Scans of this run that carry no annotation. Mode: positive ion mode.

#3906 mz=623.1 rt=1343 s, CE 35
x = [271.2,272.2,447.1,448.1];
i = [100,90,11,30];

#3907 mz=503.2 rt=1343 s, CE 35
x = [173.2,191.0,208.6,209.2,255.2,323.1,341.3,352.8,370.4,371.1,443.6,457.0,459.4,467.2,471.5,485.1,493.7,494.5];
i = [4,45,7,87,4,4,6,4,12,100,3,5,9,7,4,30,8,4];

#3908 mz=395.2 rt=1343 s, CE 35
x = [129.1,147.0,231.0,248.5,249.2,254.1,341.0,349.2,351.2,358.5,359.1,363.2,376.5,377.1,378.3,379.1,385.4,386.2];
i = [6,7,16,7,10,8,10,14,32,7,15,7,26,100,7,6,6,9];

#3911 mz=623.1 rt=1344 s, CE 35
x = [271.2,272.2,447.2,448.2];
i = [100,14,22,4];

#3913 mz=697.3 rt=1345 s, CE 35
x = [449.3,490.4,528.2,535.2,539.3,540.2,557.2,629.4,646.5,647.3,653.3,661.2,662.3,663.6,664.4,665.3,678.4,679.3];
i = [9,11,53,39,17,15,19,9,9,19,9,38,100,15,60,81,39,96];

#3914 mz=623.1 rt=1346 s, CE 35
x = [271.1,272.2,447.2,448.3,486.3,606.2];
i = [100,97,15,31,4,4];

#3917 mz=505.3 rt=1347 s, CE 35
x = [175.2,193.1,209.2,211.1,373.0,486.2,487.3];
i = [8,13,2,55,100,2,2];

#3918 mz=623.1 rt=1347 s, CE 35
x = [271.1,447.1];
i = [100,21];

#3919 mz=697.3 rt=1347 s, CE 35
x = [345.1,528.4,535.3,539.3,540.3,542.2,557.4,599.3,629.3,646.2,647.3,661.5,662.3,664.2,665.3,678.6,679.3,680.2];
i = [15,46,13,18,19,11,18,11,12,12,15,51,90,40,86,46,100,17];

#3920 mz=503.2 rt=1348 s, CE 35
x = [191.1,209.1,323.2,341.2,366.3,370.9,415.3,441.4,443.1,457.3,459.2,467.4,471.2,484.4,485.3,486.7,493.7,494.3];
i = [25,66,11,19,16,45,22,13,14,11,52,14,11,21,100,12,12,16];

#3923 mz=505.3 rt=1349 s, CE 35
x = [175.3,193.1,211.1,343.2,373.0];
i = [8,12,52,2,100];

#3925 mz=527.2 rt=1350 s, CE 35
x = [233.2,275.2,317.3,333.2,335.2,389.3,395.3,396.4,437.3,483.2,494.2,495.3,509.3];
i = [2,16,4,4,14,3,100,9,2,3,15,13,6];

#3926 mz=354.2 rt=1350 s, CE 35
x = [105.0,127.1,231.1,248.9,300.4,301.1,318.9,330.0,336.2];
i = [4,5,29,25,3,15,100,2,3];

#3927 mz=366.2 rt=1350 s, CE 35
x = [127.1,187.1,231.1,248.4,249.1,313.0,330.9,348.2];
i = [4,2,26,7,20,20,100,3];

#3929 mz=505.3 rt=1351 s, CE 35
x = [175.3,193.2,211.1,343.1,373.0];
i = [6,13,52,2,100];

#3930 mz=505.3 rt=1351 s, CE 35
x = [175.2,176.1,193.1,194.2,211.2,212.2,223.2,315.3,372.5,373.1,374.1,450.2,461.3,462.4,474.3,487.3,488.3,489.2];
i = [11,11,17,12,69,41,9,7,7,74,100,11,10,12,17,12,43,9];

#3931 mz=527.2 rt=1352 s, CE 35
x = [275.1,317.3,333.2,335.3,389.3,395.3,396.4,483.4,494.2,495.2,509.3];
i = [14,4,2,13,2,100,8,4,21,20,5];

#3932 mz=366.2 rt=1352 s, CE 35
x = [127.1,169.1,187.0,231.1,248.4,249.0,313.0,330.9,348.4];
i = [4,2,3,24,5,20,21,100,5];

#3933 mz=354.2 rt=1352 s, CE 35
x = [105.0,127.0,230.5,231.2,248.9,266.1,301.0,308.0,318.9,330.2,331.1,335.6,336.3,345.1];
i = [4,5,2,24,27,3,17,4,100,2,3,3,3,3];

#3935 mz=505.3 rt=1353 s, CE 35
x = [175.2,193.2,211.1,343.2,372.9];
i = [6,13,52,3,100];

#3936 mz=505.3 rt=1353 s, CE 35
x = [193.2,194.1,205.1,211.1,212.1,223.1,315.2,346.1,373.1,374.1,450.5,461.3,462.2,474.1,487.3,488.3,489.7,497.3];
i = [11,13,10,71,47,10,11,15,100,89,17,16,11,25,19,39,9,11];

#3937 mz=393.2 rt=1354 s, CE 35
x = [127.1,144.5,145.2,149.0,150.1,261.4,279.1,280.2,331.3,349.3,357.2,360.2,361.2,374.4,375.3,376.7,377.3,383.9];
i = [24,16,37,73,32,14,20,27,18,48,38,20,16,54,100,53,17,34];

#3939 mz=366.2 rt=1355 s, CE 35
x = [127.0,169.1,187.0,213.1,231.1,248.5,249.1,306.1,313.0,321.3,330.5,331.1,345.3,347.7,348.3,349.0,353.8,357.1];
i = [6,4,6,2,32,9,31,2,25,2,23,100,3,5,11,3,3,10];

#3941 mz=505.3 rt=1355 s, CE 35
x = [175.2,193.1,211.1,343.2,348.2,373.0,461.3,469.2,486.1,487.2,488.2];
i = [6,12,51,3,7,100,2,2,3,7,3];

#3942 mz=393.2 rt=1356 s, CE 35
x = [145.0,149.0,150.1,167.1,261.5,280.0,344.2,347.1,348.2,349.2,357.2,361.3,362.7,374.2,375.3,376.7,377.5,383.9];
i = [37,50,34,18,11,24,14,19,13,25,32,31,14,29,100,44,16,38];

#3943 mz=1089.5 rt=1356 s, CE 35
x = [416.2,531.4,637.2,659.1,737.4,740.4,802.6,861.6,890.9,927.3,942.9,944.5,1003.3,1026.2,1045.3,1056.6,1057.2,1071.3];
i = [22,27,29,27,26,25,22,53,34,55,26,29,21,35,100,21,36,27];

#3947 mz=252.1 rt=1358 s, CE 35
x = [206.1,207.1,234.0,235.1];
i = [100,11,86,9];

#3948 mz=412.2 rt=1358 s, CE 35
x = [229.4,231.3,273.3,303.0,317.2,320.9,324.4,338.4,339.0,376.4,377.1,380.1,393.5,394.1,394.8,396.1,402.8,403.5];
i = [4,5,7,11,7,54,10,28,100,4,26,3,10,12,18,5,5,3];

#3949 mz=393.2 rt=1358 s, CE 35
x = [145.1,149.0,150.0,208.1,281.2,344.2,347.0,348.3,349.3,357.2,360.5,361.3,374.4,375.2,376.6,377.3,383.5,384.2];
i = [15,43,24,12,12,13,14,12,16,38,13,28,39,100,48,16,23,15];

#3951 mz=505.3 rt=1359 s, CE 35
x = [175.2,193.1,211.2,257.1,348.3,373.1,443.3,459.1,461.3,468.2,469.4,473.3,474.1,486.4,487.3,488.2,489.2,495.8];
i = [10,10,51,4,100,77,5,9,31,4,9,9,4,18,40,6,5,17];

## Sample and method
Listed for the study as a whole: Medicago truncatula, blank sample
Instrument: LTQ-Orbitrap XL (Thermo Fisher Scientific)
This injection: tissue: shoot; organism: Medicago truncatula; cultivar: Jemalong A17; treatment: 34S-labeled
Title: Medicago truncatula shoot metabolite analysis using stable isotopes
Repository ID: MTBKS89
